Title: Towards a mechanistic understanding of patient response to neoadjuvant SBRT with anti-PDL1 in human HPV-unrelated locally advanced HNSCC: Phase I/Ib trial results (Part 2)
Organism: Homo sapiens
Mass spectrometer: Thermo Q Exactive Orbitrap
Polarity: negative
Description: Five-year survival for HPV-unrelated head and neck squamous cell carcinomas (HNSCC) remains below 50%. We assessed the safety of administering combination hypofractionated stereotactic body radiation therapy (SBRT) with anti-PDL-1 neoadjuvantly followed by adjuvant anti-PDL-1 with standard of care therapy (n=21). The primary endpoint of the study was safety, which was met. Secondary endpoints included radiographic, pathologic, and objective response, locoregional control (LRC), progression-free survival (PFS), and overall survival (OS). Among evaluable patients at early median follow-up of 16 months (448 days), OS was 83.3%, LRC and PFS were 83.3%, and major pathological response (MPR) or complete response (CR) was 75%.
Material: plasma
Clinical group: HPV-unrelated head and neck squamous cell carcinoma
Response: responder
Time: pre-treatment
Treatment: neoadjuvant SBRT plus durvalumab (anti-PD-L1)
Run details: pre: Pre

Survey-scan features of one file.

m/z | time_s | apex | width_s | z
173.008 | 232 | 8.3e4 | 13 | -
242.872 | 232 | 3.8e4 | 23 | -
150.888 | 232 | 3.7e4 | 5 | -
161.099 | 232 | 3.4e4 | 12 | -
185.154 | 232 | 2.6e4 | 11 | -
125.899 | 232 | 2.0e4 | 9 | -
240.081 | 232 | 2.0e4 | 12 | -
590.346 | 232 | 1.9e4 | 4 | -
174.933 | 232 | 1.7e4 | 3 | -
181.013 | 232 | 1.4e4 | 2 | -
244.931 | 232 | 1.3e4 | 7 | -
149.060 | 232 | 1.0e4 | 15 | -
171.910 | 233 | 1.9e4 | 7 | -
220.887 | 233 | 1.2e4 | 4 | -
595.493 | 233 | 1.1e4 | 6 | -
80.010 | 233 | 1.7e4 | 8 | -
136.990 | 233 | 1.1e4 | 14 | -
85.028 | 234 | 4.9e4 | 34 | -
216.013 | 234 | 1.1e4 | 9 | -
372.970 | 234 | 1.0e4 | 5 | -
176.894 | 234 | 7.1e3 | 6 | -
66.016 | 234 | 6.8e4 | 19 | -
202.928 | 234 | 2.6e4 | 12 | -
292.944 | 234 | 1.1e4 | 5 | -
178.883 | 234 | 9.4e3 | 3 | -
309.856 | 234 | 7.8e3 | 2 | -
138.895 | 235 | 1.4e4 | 12 | -
338.795 | 235 | 1.2e4 | 12 | -
78.958 | 235 | 1.2e5 | 16 | -
196.894 | 235 | 3.7e4 | 8 | -
346.993 | 235 | 3.5e4 | 32 | -
185.954 | 235 | 2.1e4 | 8 | -
434.724 | 235 | 2.0e4 | 16 | -
176.935 | 235 | 1.9e4 | 13 | -
568.772 | 235 | 1.8e4 | 19 | -
161.912 | 235 | 1.7e4 | 11 | -
112.011 | 235 | 1.5e4 | 9 | -
291.946 | 235 | 1.3e4 | 8 | -
674.182 | 235 | 1.3e4 | 7 | -
134.058 | 235 | 1.1e4 | 3 | -
194.026 | 235 | 1.0e4 | 6 | -
165.055 | 235 | 8.0e3 | 4 | -
214.859 | 235 | 3.8e4 | 9 | -
426.022 | 235 | 2.9e4 | 33 | -
329.030 | 235 | 2.1e4 | 19 | -
312.927 | 235 | 2.0e4 | 17 | -
218.852 | 235 | 1.9e4 | 9 | -
340.796 | 235 | 1.9e4 | 12 | -
273.942 | 235 | 1.4e4 | 8 | -
169.122 | 235 | 9.4e3 | 6 | -
200.949 | 236 | 3.6e4 | 10 | -
140.964 | 236 | 2.7e4 | 9 | -
234.819 | 236 | 2.5e4 | 7 | -
292.837 | 236 | 2.4e4 | 7 | -
296.828 | 236 | 2.2e4 | 8 | -
182.959 | 236 | 9.5e3 | 4 | -
184.954 | 236 | 1.6e5 | 9 | -
290.945 | 236 | 1.2e5 | 8 | -
199.169 | 236 | 3.3e4 | 13 | -
337.796 | 236 | 1.2e4 | 13 | -
146.045 | 236 | 1.2e4 | 7 | -
372.808 | 236 | 1.0e4 | 3 | -
318.899 | 236 | 8.6e3 | 4 | -
131.060 | 236 | 7.8e3 | 3 | -
98.974 | 236 | 7.3e3 | 3 | -
334.797 | 237 | 8.6e3 | 10 | -
156.004 | 237 | 6.8e3 | 2 | -
244.939 | 237 | 6.5e4 | 10 | -
138.889 | 237 | 5.8e4 | 13 | -
294.993 | 237 | 5.8e4 | 9 | -
632.172 | 237 | 2.3e4 | 7 | 1
66.010 | 237 | 1.6e4 | 15 | -
293.997 | 237 | 1.5e4 | 8 | -
310.854 | 237 | 1.1e4 | 3 | -
414.887 | 237 | 9.2e3 | 6 | -
199.850 | 237 | 9.1e3 | 6 | -
197.082 | 237 | 8.7e3 | 2 | -
217.853 | 237 | 8.0e4 | 11 | -
316.779 | 238 | 1.8e4 | 6 | -
264.952 | 238 | 9.2e3 | 4 | -
178.972 | 238 | 1.4e4 | 23 | -
200.858 | 238 | 9.9e3 | 3 | -
237.098 | 238 | 6.7e3 | 3 | -
156.959 | 239 | 2.7e4 | 10 | -
151.069 | 239 | 7.9e3 | 2 | -
144.110 | 239 | 7.4e3 | 8 | -
174.946 | 239 | 2.6e4 | 33 | -
180.841 | 239 | 1.3e4 | 10 | -
158.949 | 239 | 1.2e4 | 16 | -
132.019 | 239 | 8.8e3 | 3 | -
207.105 | 239 | 2.4e4 | 24 | -
78.917 | 239 | 1.0e4 | 7 | -
142.978 | 239 | 9.8e3 | 2 | -
97.028 | 239 | 7.3e3 | 5 | -
160.070 | 239 | 7.0e3 | 5 | -
96.976 | 240 | 4.2e4 | 29 | -
83.031 | 240 | 3.8e4 | 30 | -
115.989 | 240 | 1.8e4 | 28 | -
178.843 | 240 | 1.3e4 | 8 | -
144.975 | 240 | 9.7e3 | 10 | -
108.038 | 241 | 1.0e4 | 10 | -
94.970 | 241 | 8.8e3 | 9 | -
123.007 | 241 | 8.5e3 | 9 | -
115.005 | 241 | 4.6e4 | 27 | -
176.894 | 241 | 9.7e3 | 5 | -
119.060 | 241 | 6.0e4 | 26 | -
129.018 | 241 | 3.5e4 | 3 | -
207.945 | 241 | 1.7e4 | 28 | -
117.002 | 241 | 1.6e4 | 21 | -
149.071 | 241 | 9.7e3 | 3 | -
230.104 | 241 | 9.0e3 | 2 | -
166.890 | 241 | 7.2e3 | 3 | -
99.055 | 242 | 8.7e3 | 3 | -
174.886 | 243 | 1.9e4 | 17 | -
184.874 | 243 | 1.1e4 | 5 | -
505.988 | 243 | 2.2e4 | 27 | -
210.925 | 243 | 1.5e4 | 23 | -
124.058 | 243 | 1.3e4 | 20 | -
103.029 | 243 | 1.1e4 | 14 | -
155.946 | 243 | 7.5e3 | 2 | -
83.043 | 243 | 6.8e3 | 3 | -
195.905 | 244 | 1.8e5 | 17 | -
272.883 | 244 | 6.8e4 | 19 | -
156.920 | 244 | 5.8e4 | 19 | -
192.910 | 244 | 5.7e4 | 17 | -
74.960 | 244 | 3.5e4 | 15 | -
117.044 | 244 | 2.4e4 | 23 | -
181.008 | 244 | 2.8e4 | 9 | -
76.957 | 244 | 1.4e4 | 20 | -
232.978 | 244 | 1.1e4 | 28 | -
196.868 | 244 | 1.1e4 | 11 | -
165.066 | 244 | 9.0e3 | 5 | -
116.971 | 244 | 3.0e4 | 11 | -
162.077 | 244 | 1.3e4 | 13 | -
222.936 | 244 | 8.4e3 | 11 | -
99.005 | 245 | 1.6e5 | 18 | -
134.972 | 245 | 1.5e5 | 15 | -
213.001 | 245 | 1.5e5 | 16 | -
131.035 | 245 | 1.4e5 | 13 | -
100.984 | 245 | 1.1e5 | 13 | -
135.055 | 245 | 5.4e4 | 19 | -
107.037 | 245 | 3.4e4 | 16 | -
115.029 | 245 | 3.4e4 | 24 | -
259.007 | 245 | 2.8e4 | 12 | -
178.902 | 245 | 2.6e4 | 10 | -
169.061 | 245 | 2.5e4 | 18 | -
156.954 | 245 | 2.4e4 | 10 | -
295.004 | 245 | 2.4e4 | 10 | -
188.938 | 245 | 2.2e4 | 9 | -
180.925 | 245 | 2.1e4 | 9 | -
168.077 | 245 | 1.9e4 | 15 | -
137.054 | 245 | 1.8e4 | 15 | -
273.883 | 245 | 1.8e4 | 11 | -
163.966 | 245 | 1.7e4 | 11 | -
192.077 | 245 | 1.7e4 | 22 | -
118.941 | 245 | 1.6e4 | 12 | -
129.044 | 245 | 1.6e4 | 21 | -
166.956 | 245 | 1.4e4 | 7 | -
118.950 | 245 | 1.4e4 | 19 | -
230.104 | 245 | 1.3e4 | 5 | -
199.062 | 245 | 1.3e4 | 10 | -
154.927 | 245 | 1.1e4 | 19 | -
78.917 | 245 | 1.1e4 | 4 | -
243.100 | 245 | 1.1e4 | 5 | -
171.076 | 245 | 1.0e4 | 13 | -
170.046 | 245 | 1.0e4 | 13 | -
93.021 | 245 | 8.6e3 | 11 | -
148.050 | 245 | 2.0e5 | 18 | 1
89.013 | 245 | 7.4e4 | 29 | -
104.024 | 245 | 6.2e4 | 23 | -
196.909 | 245 | 3.0e4 | 29 | -
238.833 | 245 | 2.9e4 | 16 | -
147.055 | 245 | 2.1e4 | 16 | -
153.066 | 245 | 1.6e4 | 27 | -
169.011 | 245 | 1.5e4 | 15 | -
139.061 | 245 | 1.4e4 | 14 | -
160.062 | 245 | 1.4e4 | 16 | -
232.083 | 245 | 1.1e4 | 11 | -
142.948 | 245 | 1.0e4 | 7 | -
165.054 | 245 | 8.6e3 | 6 | -
134.035 | 246 | 2.0e5 | 23 | 1
163.061 | 246 | 1.3e5 | 15 | 1
176.983 | 246 | 9.7e4 | 12 | -
116.024 | 246 | 7.6e4 | 17 | -
175.061 | 246 | 7.0e4 | 16 | -
162.066 | 246 | 6.7e4 | 17 | -
149.046 | 246 | 6.7e4 | 17 | -
162.959 | 246 | 5.5e4 | 8 | -
189.077 | 246 | 5.2e4 | 16 | -
218.949 | 246 | 4.9e4 | 8 | -
160.050 | 246 | 4.8e4 | 15 | -
138.909 | 246 | 4.3e4 | 16 | -
190.954 | 246 | 4.3e4 | 9 | -
187.062 | 246 | 3.7e4 | 14 | -
234.983 | 246 | 3.5e4 | 11 | -
184.949 | 246 | 2.8e4 | 10 | -
190.073 | 246 | 2.6e4 | 14 | -
136.897 | 246 | 2.4e4 | 9 | -
151.061 | 246 | 2.3e4 | 17 | -
174.066 | 246 | 2.3e4 | 16 | -
191.056 | 246 | 2.0e4 | 19 | -
169.051 | 246 | 2.0e4 | 17 | -
220.913 | 246 | 1.9e4 | 10 | -
228.088 | 246 | 1.8e4 | 13 | -
146.054 | 246 | 1.6e4 | 20 | -
214.073 | 246 | 1.6e4 | 16 | -
150.961 | 246 | 1.6e4 | 13 | -
176.082 | 246 | 1.5e4 | 15 | -
112.050 | 246 | 1.5e4 | 18 | -
164.977 | 246 | 1.5e4 | 6 | -
204.088 | 246 | 1.5e4 | 12 | -
181.072 | 246 | 1.4e4 | 16 | -
152.082 | 246 | 1.4e4 | 19 | -
196.062 | 246 | 1.4e4 | 11 | -
188.057 | 246 | 1.4e4 | 16 | -
203.056 | 246 | 1.3e4 | 17 | -
273.023 | 246 | 1.3e4 | 13 | -
114.988 | 246 | 1.3e4 | 10 | -
172.051 | 246 | 1.1e4 | 17 | -
200.057 | 246 | 1.1e4 | 13 | -
151.069 | 246 | 1.1e4 | 8 | -
217.072 | 246 | 1.1e4 | 12 | -
274.976 | 246 | 1.1e4 | 6 | -
156.990 | 246 | 1.1e4 | 9 | -
246.981 | 246 | 1.1e4 | 7 | -
141.984 | 246 | 1.1e4 | 21 | -
108.027 | 246 | 1.0e4 | 2 | -
146.045 | 246 | 1.0e4 | 4 | -
369.982 | 246 | 1.0e4 | 11 | -
209.004 | 246 | 9.1e3 | 4 | -
152.977 | 246 | 8.8e4 | 9 | -
102.955 | 246 | 6.8e4 | 15 | -
166.993 | 246 | 5.5e4 | 10 | -
202.073 | 246 | 3.5e4 | 13 | -
280.989 | 246 | 3.1e4 | 9 | -
204.970 | 246 | 3.1e4 | 8 | -
232.965 | 246 | 2.7e4 | 8 | -
205.072 | 246 | 2.4e4 | 17 | -
206.897 | 246 | 2.2e4 | 11 | -
125.054 | 246 | 1.9e4 | 27 | -
219.088 | 246 | 1.5e4 | 12 | -
270.960 | 246 | 1.4e4 | 15 | -
142.974 | 246 | 1.4e4 | 11 | -
119.043 | 246 | 1.4e4 | 22 | -
118.968 | 246 | 1.3e4 | 10 | -
122.071 | 246 | 1.3e4 | 19 | -
207.088 | 246 | 1.1e4 | 12 | -
128.979 | 246 | 9.8e3 | 7 | -
254.961 | 246 | 2.2e4 | 15 | -
248.978 | 246 | 2.0e4 | 20 | -
194.988 | 246 | 1.9e4 | 8 | -
228.931 | 246 | 1.7e4 | 8 | -
94.924 | 246 | 1.7e4 | 16 | -
198.965 | 246 | 1.4e4 | 9 | -
157.011 | 246 | 1.1e4 | 18 | -
214.004 | 246 | 8.6e3 | 8 | -
180.972 | 247 | 1.8e4 | 10 | -
158.035 | 247 | 1.3e4 | 22 | -
184.915 | 247 | 1.3e4 | 12 | -
164.010 | 247 | 1.2e4 | 11 | -
164.956 | 247 | 2.6e4 | 15 | -
113.988 | 247 | 2.6e4 | 12 | -
187.888 | 247 | 7.5e3 | 6 | -
164.963 | 248 | 1.1e4 | 6 | -
99.055 | 248 | 9.3e3 | 9 | -
220.083 | 248 | 7.8e3 | 6 | -
92.926 | 248 | 2.7e4 | 15 | -
208.920 | 248 | 8.6e3 | 9 | -
146.035 | 249 | 4.5e4 | 23 | -
193.072 | 249 | 2.5e4 | 17 | -
240.945 | 249 | 2.3e4 | 18 | -
165.055 | 249 | 6.9e3 | 9 | -
111.055 | 249 | 3.3e4 | 28 | -
190.061 | 249 | 1.3e4 | 17 | -
178.962 | 249 | 1.2e4 | 16 | -
200.910 | 249 | 6.5e3 | 3 | -
140.985 | 249 | 1.9e5 | 26 | -
144.922 | 249 | 4.5e4 | 18 | -
178.061 | 249 | 4.2e4 | 20 | -
110.043 | 249 | 4.0e4 | 20 | -
128.958 | 249 | 2.0e4 | 11 | -
108.044 | 249 | 1.7e4 | 29 | -
143.035 | 249 | 1.6e4 | 19 | -
123.038 | 249 | 1.5e4 | 19 | -
167.056 | 249 | 1.4e4 | 17 | -
142.061 | 249 | 1.0e4 | 17 | -
122.974 | 249 | 9.3e3 | 14 | -
130.058 | 249 | 6.9e3 | 4 | -
84.019 | 250 | 3.0e4 | 18 | -
152.938 | 250 | 2.9e4 | 17 | -
179.056 | 250 | 2.8e4 | 18 | -
194.939 | 250 | 1.7e4 | 18 | -
190.887 | 250 | 1.2e4 | 22 | -
176.046 | 250 | 1.6e4 | 20 | -
167.045 | 250 | 1.3e4 | 19 | -
176.057 | 250 | 9.3e3 | 3 | -
299.957 | 250 | 8.5e3 | 3 | -
137.045 | 251 | 2.2e4 | 18 | -
194.056 | 251 | 1.5e4 | 16 | -
153.041 | 251 | 8.7e3 | 8 | -
149.034 | 251 | 1.5e4 | 22 | -
188.904 | 252 | 6.2e3 | 3 | -
188.887 | 252 | 8.5e3 | 6 | -
126.038 | 252 | 7.9e3 | 9 | -
111.038 | 252 | 7.6e3 | 21 | -
231.937 | 253 | 3.4e4 | 17 | -
155.946 | 253 | 8.8e3 | 19 | -
184.985 | 253 | 7.1e3 | 9 | -
123.007 | 253 | 6.7e3 | 4 | -
170.081 | 253 | 6.4e3 | 5 | -
208.072 | 253 | 6.3e3 | 7 | -
218.963 | 253 | 1.1e4 | 19 | -
338.988 | 253 | 9.1e3 | 19 | -
169.122 | 253 | 7.1e3 | 6 | -
115.002 | 254 | 9.0e3 | 2 | -
117.019 | 255 | 7.1e3 | 3 | -
147.030 | 255 | 1.6e4 | 8 | -
402.994 | 255 | 1.1e4 | 18 | -
196.894 | 255 | 8.1e3 | 13 | -
131.044 | 255 | 7.5e3 | 6 | -
115.002 | 256 | 1.2e4 | 5 | -
156.997 | 256 | 8.5e3 | 13 | -
176.057 | 256 | 5.6e3 | 4 | -
130.058 | 256 | 5.5e3 | 7 | -
125.059 | 256 | 7.6e3 | 3 | -
161.011 | 257 | 8.7e3 | 5 | -
174.933 | 257 | 8.0e3 | 4 | -
154.050 | 257 | 8.0e3 | 11 | -
100.924 | 257 | 7.4e3 | 4 | -
232.083 | 257 | 7.0e3 | 4 | -
184.072 | 257 | 6.8e3 | 6 | -
173.056 | 257 | 6.8e3 | 7 | -
256.865 | 257 | 6.8e3 | 17 | -
176.935 | 257 | 7.5e3 | 11 | -
377.005 | 257 | 7.0e3 | 4 | -
254.865 | 257 | 5.7e3 | 3 | -
131.045 | 258 | 8.7e3 | 5 | -
217.072 | 258 | 5.8e3 | 4 | -
154.935 | 258 | 5.3e3 | 3 | -
92.013 | 259 | 6.3e3 | 7 | -
109.998 | 259 | 6.0e3 | 8 | -
106.013 | 259 | 5.8e3 | 3 | -
153.041 | 259 | 6.2e3 | 6 | -
200.858 | 259 | 6.2e3 | 18 | -
174.860 | 259 | 5.8e3 | 2 | -
145.014 | 260 | 6.3e3 | 10 | -
151.025 | 260 | 5.8e3 | 7 | -
158.071 | 261 | 4.8e3 | 5 | -
115.002 | 261 | 9.1e3 | 4 | -
206.905 | 261 | 7.1e3 | 4 | -
144.019 | 261 | 7.1e3 | 10 | -
174.933 | 261 | 4.4e3 | 2 | -
482.961 | 262 | 5.6e3 | 3 | -
130.086 | 262 | 5.2e3 | 11 | -
99.990 | 263 | 3.6e4 | 4 | -
107.995 | 263 | 9.4e3 | 10 | -
80.000 | 263 | 3.4e4 | 5 | -
100.014 | 263 | 6.3e3 | 3 | -
154.935 | 263 | 5.3e3 | 7 | -
272.861 | 263 | 4.5e3 | 3 | -
154.050 | 264 | 5.9e3 | 13 | -
169.011 | 264 | 5.7e3 | 6 | -
214.859 | 264 | 4.4e3 | 3 | -
115.002 | 265 | 8.4e3 | 8 | -
124.058 | 267 | 6.3e3 | 8 | -
232.922 | 267 | 5.2e3 | 3 | -
203.904 | 267 | 4.6e3 | 4 | -
126.038 | 267 | 6.3e3 | 11 | -
139.039 | 267 | 5.8e3 | 19 | -
100.924 | 267 | 5.4e3 | 7 | -
105.959 | 267 | 4.7e3 | 4 | -
133.059 | 267 | 4.7e3 | 8 | -
174.860 | 268 | 8.3e3 | 13 | -
178.858 | 268 | 7.3e3 | 5 | -
184.915 | 268 | 6.4e3 | 11 | -
140.070 | 268 | 6.0e3 | 7 | -
163.966 | 268 | 6.0e3 | 5 | -
214.949 | 268 | 5.4e3 | 15 | -
150.001 | 268 | 5.0e3 | 13 | -
190.061 | 268 | 4.9e3 | 5 | -
171.076 | 268 | 4.9e3 | 7 | -
170.081 | 268 | 4.4e3 | 7 | -
104.010 | 268 | 8.4e3 | 17 | -
97.028 | 268 | 7.4e3 | 34 | -
92.963 | 268 | 7.4e3 | 45 | -
209.067 | 268 | 6.5e3 | 4 | -
154.013 | 268 | 6.4e3 | 5 | -
133.922 | 268 | 6.0e3 | 6 | -
155.946 | 268 | 5.7e3 | 4 | -
272.860 | 268 | 5.3e3 | 5 | -
256.846 | 268 | 5.3e3 | 3 | -
116.042 | 268 | 5.2e3 | 13 | -
180.972 | 268 | 5.1e3 | 10 | -
202.072 | 268 | 5.0e3 | 6 | -
83.012 | 269 | 7.7e3 | 28 | -
183.933 | 269 | 5.8e3 | 8 | -
142.995 | 269 | 5.2e3 | 4 | -
178.962 | 269 | 5.1e3 | 4 | -
107.037 | 269 | 5.0e3 | 7 | -
209.849 | 269 | 4.8e3 | 4 | -
